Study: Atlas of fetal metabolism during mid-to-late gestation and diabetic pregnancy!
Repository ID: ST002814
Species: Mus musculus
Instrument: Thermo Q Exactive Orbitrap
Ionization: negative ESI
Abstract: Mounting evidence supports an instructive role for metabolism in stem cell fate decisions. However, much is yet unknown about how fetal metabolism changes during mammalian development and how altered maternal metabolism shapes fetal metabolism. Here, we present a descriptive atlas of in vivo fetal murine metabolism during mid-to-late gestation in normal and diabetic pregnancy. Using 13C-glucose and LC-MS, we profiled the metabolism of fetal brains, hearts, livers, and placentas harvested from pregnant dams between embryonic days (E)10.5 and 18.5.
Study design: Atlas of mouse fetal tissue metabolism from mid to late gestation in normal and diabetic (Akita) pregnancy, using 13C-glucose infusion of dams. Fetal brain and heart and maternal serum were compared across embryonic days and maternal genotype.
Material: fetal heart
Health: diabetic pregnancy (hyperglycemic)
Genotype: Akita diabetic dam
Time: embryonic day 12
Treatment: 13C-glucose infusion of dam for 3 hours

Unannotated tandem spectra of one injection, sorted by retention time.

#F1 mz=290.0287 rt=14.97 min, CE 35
m/e;I
62.0948;4
64.0125;4
74.9923;5
78.9574;6
166.0531;100
225.8474;4
287.9142;5

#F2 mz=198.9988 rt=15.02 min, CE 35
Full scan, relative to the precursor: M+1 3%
m/e;I
58.9925;22
68.9943;24
78.9575;9
128.9954;100
146.9860;16
154.9585;7
176.9410;4

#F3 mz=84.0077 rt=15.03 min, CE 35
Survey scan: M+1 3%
m/e;I
76.6155;100

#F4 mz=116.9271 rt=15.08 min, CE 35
m/e;I
59.0123;1
60.9917;12
64.9464;1
72.9682;6
73.0281;12
74.9928;2
99.0070;1
99.9243;20
100.9241;1
116.9271;100

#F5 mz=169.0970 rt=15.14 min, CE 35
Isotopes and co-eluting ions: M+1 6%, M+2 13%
m/e;I
71.0124;8
94.9915;6
125.0956;15
126.0911;4
136.1623;4
142.1219;8
169.0969;100

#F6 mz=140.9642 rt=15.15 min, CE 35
m/e;I
56.9944;4
74.9923;100
75.9930;6
117.0395;3

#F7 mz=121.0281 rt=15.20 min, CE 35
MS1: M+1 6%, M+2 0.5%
m/e;I
93.0331;14
94.9916;69
121.0280;100

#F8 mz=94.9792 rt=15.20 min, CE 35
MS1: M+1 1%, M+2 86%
m/e;I
76.9686;100
94.9792;79

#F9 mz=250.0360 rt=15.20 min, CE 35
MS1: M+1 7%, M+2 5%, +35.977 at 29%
m/e;I
79.9560;4
166.0530;100

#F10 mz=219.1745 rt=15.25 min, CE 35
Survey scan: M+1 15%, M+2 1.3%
m/e;I
94.9917;1
219.1745;100

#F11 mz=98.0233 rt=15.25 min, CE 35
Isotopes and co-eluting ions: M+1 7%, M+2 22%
m/e;I
58.7934;3
60.5688;3
64.7198;3
65.8778;3
68.9945;6
73.0386;3
98.0232;100

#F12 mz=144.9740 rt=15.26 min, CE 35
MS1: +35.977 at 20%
m/e;I
55.9699;5
56.9944;100
60.9918;13
83.0487;16
99.0800;7
100.9247;14
100.9839;14
101.0595;20

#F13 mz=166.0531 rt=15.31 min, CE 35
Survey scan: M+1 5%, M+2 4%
m/e;I
60.9917;1
68.9943;10
79.9559;34
80.9637;3
122.9660;4
140.9766;3
166.0530;100

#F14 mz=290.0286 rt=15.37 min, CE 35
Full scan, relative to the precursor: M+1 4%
m/e;I
74.9921;9
78.9575;5
166.0530;100
216.1123;4
221.8725;4
246.9591;5

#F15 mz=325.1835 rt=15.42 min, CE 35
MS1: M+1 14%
m/e;I
56.9570;3
78.9575;6
105.9943;4
172.1696;4
223.0527;5
325.1836;100

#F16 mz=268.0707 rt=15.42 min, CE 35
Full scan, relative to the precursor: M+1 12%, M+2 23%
m/e;I
58.9639;4
78.9580;6
103.8919;5
146.0660;13
158.1046;6
166.0531;100
243.9942;6
265.0110;5

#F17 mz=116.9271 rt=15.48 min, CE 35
m/e;I
59.0123;1
60.9917;14
71.0484;1
72.9683;7
73.0280;14
74.9923;2
99.0074;2
99.9244;16
100.9244;1
116.9271;100

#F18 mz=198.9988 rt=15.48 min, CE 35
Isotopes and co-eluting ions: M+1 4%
m/e;I
58.9924;20
68.9942;25
78.9576;5
128.9954;100
146.9859;15
154.9585;8
176.9405;3

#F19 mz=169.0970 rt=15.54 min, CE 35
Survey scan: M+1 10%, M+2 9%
m/e;I
50.9804;4
71.0123;7
94.9917;7
125.0956;9
142.1216;6
169.0969;100

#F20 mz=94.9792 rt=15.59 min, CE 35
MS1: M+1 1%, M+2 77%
m/e;I
76.9686;100
94.9792;82

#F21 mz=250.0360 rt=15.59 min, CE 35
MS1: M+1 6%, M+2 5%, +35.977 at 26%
m/e;I
166.0530;100

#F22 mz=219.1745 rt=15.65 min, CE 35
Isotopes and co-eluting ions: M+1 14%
m/e;I
78.9575;1
94.9917;1
219.1746;100

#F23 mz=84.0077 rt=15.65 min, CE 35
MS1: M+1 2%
m/e;I
61.0827;99
63.3995;88
67.4641;99
82.1821;100

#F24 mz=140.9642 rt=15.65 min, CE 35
m/e;I
56.9943;4
60.9916;3
74.9924;100
75.9930;6

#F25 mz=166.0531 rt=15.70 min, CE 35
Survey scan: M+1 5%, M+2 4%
m/e;I
60.9917;1
68.9943;10
79.9559;34
80.9637;3
122.9661;4
140.9766;2
166.0530;100

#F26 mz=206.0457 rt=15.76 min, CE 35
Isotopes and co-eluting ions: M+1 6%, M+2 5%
m/e;I
74.9922;5
79.9558;6
166.0531;100
188.9379;5

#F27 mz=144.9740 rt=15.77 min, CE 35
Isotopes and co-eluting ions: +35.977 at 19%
m/e;I
56.9944;100
60.9918;10
69.9669;6
71.0488;6
83.0487;19
88.0293;5
99.0797;6
100.9840;11
101.0591;23
137.8792;6

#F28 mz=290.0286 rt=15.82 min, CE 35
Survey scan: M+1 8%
m/e;I
51.0549;4
74.9922;5
78.9574;7
149.1196;4
166.0530;100
224.1884;5

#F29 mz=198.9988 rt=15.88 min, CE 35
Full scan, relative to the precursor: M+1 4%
m/e;I
58.9925;17
68.9943;24
78.9575;4
128.9954;100
146.9862;14
154.9586;7

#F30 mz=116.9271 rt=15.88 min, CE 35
m/e;I
59.0120;2
60.9917;21
71.0487;2
72.9683;8
73.0280;19
74.9923;2
99.9243;18
116.9271;100

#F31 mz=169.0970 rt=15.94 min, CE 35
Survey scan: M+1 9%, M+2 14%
m/e;I
60.0808;4
71.0126;6
94.9914;7
125.0955;13
140.0704;4
142.1221;7
169.0968;100

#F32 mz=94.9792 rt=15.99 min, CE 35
m/e;I
76.9686;100
94.9792;74

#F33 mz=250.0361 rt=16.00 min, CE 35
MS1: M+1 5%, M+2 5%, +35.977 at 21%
m/e;I
166.0530;100
206.0459;3
214.9250;7

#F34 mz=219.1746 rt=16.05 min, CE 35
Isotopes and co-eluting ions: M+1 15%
m/e;I
94.9916;1
219.1746;100

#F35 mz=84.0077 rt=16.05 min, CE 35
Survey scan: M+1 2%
m/e;I
62.4056;100
64.3940;96

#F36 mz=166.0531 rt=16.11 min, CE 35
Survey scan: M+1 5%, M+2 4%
m/e;I
60.9917;1
68.9943;11
79.9559;34
80.9637;3
122.9661;4
140.9766;2
166.0530;100

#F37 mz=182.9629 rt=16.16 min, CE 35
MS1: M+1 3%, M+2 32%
m/e;I
112.9597;100
112.9840;5
182.9630;6

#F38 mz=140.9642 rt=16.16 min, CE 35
m/e;I
56.9943;5
74.9923;100
75.9931;10

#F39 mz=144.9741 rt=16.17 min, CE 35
m/e;I
56.9944;100
60.9916;17
83.0487;18
100.9244;12
100.9842;21
101.0593;23
115.8603;7

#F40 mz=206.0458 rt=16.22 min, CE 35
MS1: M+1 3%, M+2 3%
m/e;I
56.9943;5
74.9921;9
79.9557;9
140.9641;4
166.0531;100
188.9378;6

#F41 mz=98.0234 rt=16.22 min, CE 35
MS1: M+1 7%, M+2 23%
m/e;I
56.9236;3
60.9917;3
68.9943;6
72.0858;3
74.9007;3
84.1205;3
98.0233;100

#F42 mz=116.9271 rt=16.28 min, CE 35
m/e;I
60.9917;15
72.9684;7
73.0280;16
74.9925;2
89.9499;1
90.9697;2
91.9530;1
99.0074;1
99.9242;16
116.9271;100

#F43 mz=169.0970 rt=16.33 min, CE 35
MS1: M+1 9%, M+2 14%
m/e;I
57.0515;4
71.0126;9
82.0283;6
94.9916;8
120.0850;5
125.0956;9
142.1222;7
169.0970;100

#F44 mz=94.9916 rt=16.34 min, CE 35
m/e;I
58.9705;2
76.9686;60
94.9915;100

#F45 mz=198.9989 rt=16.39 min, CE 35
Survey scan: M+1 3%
m/e;I
58.9924;20
68.9943;24
128.9954;100
146.9861;17
154.9585;9

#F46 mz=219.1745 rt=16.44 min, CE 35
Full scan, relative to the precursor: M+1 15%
m/e;I
94.9916;1
219.1746;100

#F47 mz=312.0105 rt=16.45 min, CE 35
m/e;I
71.0957;3
79.9561;8
139.1826;4
149.8980;3
166.0530;100
237.0872;4
284.9319;4

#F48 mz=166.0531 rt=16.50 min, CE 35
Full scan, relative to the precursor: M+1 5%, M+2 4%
m/e;I
60.9917;2
68.9943;11
79.9559;36
80.9637;3
122.9661;5
140.9767;3
166.0530;100

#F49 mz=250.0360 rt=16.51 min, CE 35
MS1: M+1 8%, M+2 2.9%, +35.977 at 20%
m/e;I
79.9560;3
166.0530;100
214.9257;3

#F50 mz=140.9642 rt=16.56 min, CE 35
m/e;I
56.9943;5
60.9916;3
74.9923;100
75.9929;7
140.9646;3

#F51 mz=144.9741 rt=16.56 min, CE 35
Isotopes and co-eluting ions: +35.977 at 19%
m/e;I
56.9944;100
60.9919;13
74.9628;6
82.9128;5
83.0489;12
100.9246;7
100.9846;17
101.0597;16
131.1457;5

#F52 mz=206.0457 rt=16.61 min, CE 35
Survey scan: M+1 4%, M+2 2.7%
m/e;I
74.9923;6
79.9558;9
166.0531;100
188.9383;6

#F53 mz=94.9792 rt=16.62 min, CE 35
m/e;I
58.9706;3
76.9686;100
94.9792;77

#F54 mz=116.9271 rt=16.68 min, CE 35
m/e;I
59.0124;2
60.9917;24
71.0489;2
72.9683;7
73.0280;20
74.9922;3
90.9694;1
99.0072;3
99.9244;19
116.9271;100

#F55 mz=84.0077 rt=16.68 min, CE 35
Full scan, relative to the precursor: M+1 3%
m/e;I
50.3968;81
56.0616;88
65.3020;100

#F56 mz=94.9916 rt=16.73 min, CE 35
m/e;I
58.9705;2
76.9686;55
94.9915;100

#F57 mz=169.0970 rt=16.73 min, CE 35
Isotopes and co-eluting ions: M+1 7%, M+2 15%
m/e;I
62.9171;4
71.0125;6
76.9929;4
125.0956;12
131.9798;5
142.1228;6
169.0970;100

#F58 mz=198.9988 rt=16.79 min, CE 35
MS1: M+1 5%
m/e;I
58.9925;22
68.9943;25
78.9577;4
128.9954;100
146.9862;16
154.9585;10
176.9407;4

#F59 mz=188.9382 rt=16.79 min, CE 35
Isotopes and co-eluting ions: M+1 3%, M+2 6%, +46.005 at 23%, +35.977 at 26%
m/e;I
55.9693;2
56.9944;66
59.9838;10
83.0490;3
99.0413;4
114.9636;10
148.9605;17
162.9582;5
188.9380;100

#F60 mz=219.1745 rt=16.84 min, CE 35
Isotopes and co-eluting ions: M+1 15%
m/e;I
219.0904;1
219.1403;1
219.1746;100
219.2113;1
219.2163;1
219.2500;1
219.2717;1

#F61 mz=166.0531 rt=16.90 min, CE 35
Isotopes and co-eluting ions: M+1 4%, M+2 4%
m/e;I
60.9918;1
68.9943;11
79.9559;35
80.9637;3
122.9660;5
140.9766;2
166.0530;100

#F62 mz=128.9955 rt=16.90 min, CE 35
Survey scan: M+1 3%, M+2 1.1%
m/e;I
58.9925;79
68.9943;74
85.0281;7
85.0648;3
111.0439;4
122.1602;3
125.1587;3
128.9954;100

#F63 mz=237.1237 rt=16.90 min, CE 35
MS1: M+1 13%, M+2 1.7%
m/e;I
59.0124;4
78.9576;4
166.0530;33
193.1335;14
218.9525;2
237.1237;100

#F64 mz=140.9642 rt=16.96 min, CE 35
m/e;I
56.9945;3
60.9917;3
74.9923;100
75.9932;6
140.9641;5

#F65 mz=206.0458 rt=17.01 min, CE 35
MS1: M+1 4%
m/e;I
56.9944;4
74.9924;6
79.9560;7
166.0530;100
188.9382;6

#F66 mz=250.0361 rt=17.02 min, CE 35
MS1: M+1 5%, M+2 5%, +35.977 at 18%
m/e;I
166.0530;100
214.9258;4

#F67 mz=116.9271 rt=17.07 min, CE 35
m/e;I
59.0124;3
60.9917;23
72.9682;13
73.0281;21
74.9922;4
99.0075;2
99.9243;16
116.9270;100

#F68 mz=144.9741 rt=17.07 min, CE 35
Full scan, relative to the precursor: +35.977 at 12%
m/e;I
56.9944;100
60.9916;16
74.9628;6
83.0486;17
99.0414;8
99.0800;6
100.9239;5
100.9841;20
101.0594;15
130.8643;6

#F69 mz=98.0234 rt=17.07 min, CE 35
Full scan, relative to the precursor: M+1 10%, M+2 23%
m/e;I
60.9918;4
68.9944;5
70.0288;3
98.0232;100

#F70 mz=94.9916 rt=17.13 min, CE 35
m/e;I
76.9686;56
94.9915;100

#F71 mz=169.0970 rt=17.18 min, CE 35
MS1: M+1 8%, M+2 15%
m/e;I
55.9655;6
71.0124;10
94.9914;13
114.9343;6
125.0955;17
169.0972;100

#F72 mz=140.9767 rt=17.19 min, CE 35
m/e;I
56.9944;4
74.9923;100
75.9932;5
122.9654;3

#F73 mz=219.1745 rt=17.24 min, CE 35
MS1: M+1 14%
m/e;I
94.9915;1
219.1745;100

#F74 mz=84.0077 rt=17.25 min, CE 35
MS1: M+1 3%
m/e;I
58.0560;85
65.0001;86
66.9603;86
67.9022;83
67.9129;100
72.0649;92
75.9331;84
79.0847;88
82.0648;89
82.0823;84

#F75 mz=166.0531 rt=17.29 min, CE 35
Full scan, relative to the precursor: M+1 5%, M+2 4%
m/e;I
60.9916;2
68.9943;11
79.9558;35
80.9636;3
122.9660;6
140.9768;3
166.0529;100

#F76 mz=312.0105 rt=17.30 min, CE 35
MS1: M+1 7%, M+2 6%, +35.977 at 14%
m/e;I
79.9559;6
166.0530;100

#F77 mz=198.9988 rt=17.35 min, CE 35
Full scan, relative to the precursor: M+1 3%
m/e;I
58.9925;20
68.9943;29
78.9576;4
128.9954;100
146.9860;16
154.9584;6

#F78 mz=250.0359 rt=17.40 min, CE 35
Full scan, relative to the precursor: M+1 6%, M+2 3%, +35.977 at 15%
m/e;I
166.0530;100
214.9259;3

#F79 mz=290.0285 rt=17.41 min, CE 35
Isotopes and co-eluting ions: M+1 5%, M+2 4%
m/e;I
54.2398;3
61.5657;3
70.6936;3
87.8759;3
91.2419;6
165.9961;3
166.0530;100
172.6151;6
189.3423;4

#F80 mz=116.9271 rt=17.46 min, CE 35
m/e;I
60.9917;21
72.9682;9
73.0281;20
74.9921;3
99.9242;15
116.9271;100

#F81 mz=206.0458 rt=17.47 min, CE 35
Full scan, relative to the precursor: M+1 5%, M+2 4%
m/e;I
56.9944;7
74.9924;7
79.9557;7
140.9640;4
162.9586;5
166.0530;100
188.9384;12

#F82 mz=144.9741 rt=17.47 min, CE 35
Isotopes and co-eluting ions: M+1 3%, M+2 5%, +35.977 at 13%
m/e;I
56.9944;100
60.9916;12
68.9942;4
81.8797;3
83.0486;11
99.0410;6
100.9246;7
100.9840;21
100.9897;4
101.0592;17

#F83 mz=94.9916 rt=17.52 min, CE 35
m/e;I
58.9706;2
76.9686;60
94.9915;100

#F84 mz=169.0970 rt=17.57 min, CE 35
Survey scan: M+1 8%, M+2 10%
m/e;I
71.0123;15
71.9299;4
96.9169;5
125.0962;12
169.0969;100

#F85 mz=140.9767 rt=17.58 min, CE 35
m/e;I
56.9944;9
60.9917;4
74.9924;100
75.9931;8
122.9659;5

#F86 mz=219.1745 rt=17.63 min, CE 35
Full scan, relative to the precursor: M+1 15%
m/e;I
94.9915;1
219.1746;100

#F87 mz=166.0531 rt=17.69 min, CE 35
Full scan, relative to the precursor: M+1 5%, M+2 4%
m/e;I
56.9944;1
60.9916;3
68.9943;12
79.9558;34
80.9637;3
122.9661;10
140.9765;6
166.0529;100

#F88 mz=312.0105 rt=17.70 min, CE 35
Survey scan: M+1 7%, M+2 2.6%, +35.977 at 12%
m/e;I
79.9559;7
166.0530;100
188.9381;4
246.9289;4

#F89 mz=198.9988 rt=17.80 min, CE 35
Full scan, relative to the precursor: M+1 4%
m/e;I
58.9924;25
68.9943;25
128.9954;100
146.9860;13
154.9582;5

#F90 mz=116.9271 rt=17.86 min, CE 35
m/e;I
59.0125;1
60.9916;23
72.9683;9
73.0280;23
74.9922;3
99.0075;2
99.9242;17
116.9270;100

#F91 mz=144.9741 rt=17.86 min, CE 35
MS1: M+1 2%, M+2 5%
m/e;I
56.9944;100
60.9918;12
83.0489;4
99.0413;7
100.9840;18
101.0594;6

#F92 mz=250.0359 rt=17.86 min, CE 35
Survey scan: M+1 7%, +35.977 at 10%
m/e;I
166.0531;100

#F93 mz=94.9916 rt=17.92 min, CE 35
m/e;I
76.9685;61
94.9915;100

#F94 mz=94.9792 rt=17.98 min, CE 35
m/e;I
76.9685;100
94.9791;78

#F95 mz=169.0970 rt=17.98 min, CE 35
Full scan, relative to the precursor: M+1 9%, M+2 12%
m/e;I
71.0124;6
88.9317;4
125.0959;9
142.1223;9
169.0970;100

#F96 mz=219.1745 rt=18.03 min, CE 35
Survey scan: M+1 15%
m/e;I
219.0986;1
219.1301;1
219.1746;100
219.2630;1

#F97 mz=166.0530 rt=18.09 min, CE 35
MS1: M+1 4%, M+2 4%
m/e;I
56.9943;5
60.9917;14
68.9943;18
79.9558;36
80.9638;3
122.9661;45
140.9766;23
166.0529;100

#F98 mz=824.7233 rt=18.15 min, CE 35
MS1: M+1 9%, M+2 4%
m/e;I
166.0527;37
188.9382;31
288.7973;17
400.8679;27
506.8297;46
528.6459;17
612.7915;100
641.1334;18
665.5054;19
734.3782;20

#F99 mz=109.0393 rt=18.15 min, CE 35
m/e;I
52.5499;79
67.0139;76
68.0204;100

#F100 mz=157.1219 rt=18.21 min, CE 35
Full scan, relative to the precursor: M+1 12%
m/e;I
90.9699;97
113.0594;7
113.0958;4
157.1221;100

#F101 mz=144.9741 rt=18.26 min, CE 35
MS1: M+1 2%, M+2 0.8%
m/e;I
56.9944;100
60.9917;13
99.0413;4
100.9841;20

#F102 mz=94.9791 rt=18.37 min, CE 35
m/e;I
76.9686;100
94.9791;75

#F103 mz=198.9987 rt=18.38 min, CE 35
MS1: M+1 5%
m/e;I
58.9925;22
68.9943;25
128.9954;100
146.9863;15

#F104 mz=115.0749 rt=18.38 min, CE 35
m/e;I
56.9944;5
59.0125;4
59.9838;7
68.9942;15
71.0124;100
71.0486;10
74.9922;5
87.0550;5
98.0232;5
115.0748;47

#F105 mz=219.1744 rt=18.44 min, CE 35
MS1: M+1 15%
m/e;I
219.0818;1
219.1171;1
219.1745;100
219.2561;1

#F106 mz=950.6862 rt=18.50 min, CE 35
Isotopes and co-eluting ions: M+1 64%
m/e;I
131.0957;81
356.0647;90
445.9542;100
856.0251;99

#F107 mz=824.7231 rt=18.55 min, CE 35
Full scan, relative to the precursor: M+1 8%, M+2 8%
m/e;I
84.0075;32
166.0528;44
327.0162;32
327.2803;32
400.8638;42
506.8329;50
612.7958;100
669.1340;34

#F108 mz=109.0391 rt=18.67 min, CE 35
m/e;I
62.9148;79
68.0176;100
77.8738;90
84.5125;83

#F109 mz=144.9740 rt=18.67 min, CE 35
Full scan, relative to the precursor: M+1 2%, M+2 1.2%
m/e;I
56.9944;100
60.9917;13
99.0413;4
100.9841;22

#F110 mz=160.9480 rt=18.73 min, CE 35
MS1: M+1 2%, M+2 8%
m/e;I
60.9917;100
72.9683;63
116.9581;14

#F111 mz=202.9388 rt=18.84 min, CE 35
m/e;I
56.9944;100
59.9838;22
72.9682;11
99.0414;4
114.9634;28
130.9372;4

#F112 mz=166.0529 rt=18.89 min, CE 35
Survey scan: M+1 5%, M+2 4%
m/e;I
56.9943;4
60.9917;15
68.9943;23
79.9558;33
80.9637;3
122.9661;48
140.9766;27
166.0529;100

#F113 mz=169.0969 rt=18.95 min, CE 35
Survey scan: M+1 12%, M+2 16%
m/e;I
56.9743;7
71.0124;8
97.1143;8
113.9278;6
125.0959;14
140.9763;8
147.1734;7
161.2060;7
169.0967;100

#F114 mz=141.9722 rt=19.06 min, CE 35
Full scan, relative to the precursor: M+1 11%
m/e;I
60.9917;100
78.9989;39
92.0336;24
97.9823;78

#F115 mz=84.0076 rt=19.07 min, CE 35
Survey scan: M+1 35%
m/e;I
60.9917;100
64.1980;39
66.1862;43
68.3673;38
71.4484;44
73.4644;38
77.6799;44
80.7799;39

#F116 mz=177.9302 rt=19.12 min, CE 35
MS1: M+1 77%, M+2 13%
m/e;I
70.6790;30
88.8098;41
91.2416;100
91.2474;37
95.8575;37
122.9661;58

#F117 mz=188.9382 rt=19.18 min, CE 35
m/e;I
51.0748;8
53.9414;12
56.9944;37
59.9839;12
62.9154;10
103.8981;10
188.9382;100

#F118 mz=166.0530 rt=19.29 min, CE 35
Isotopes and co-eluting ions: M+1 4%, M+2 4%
m/e;I
60.9917;2
68.9943;20
79.9558;38
80.9637;3
122.9662;3
140.9769;3
166.0530;100
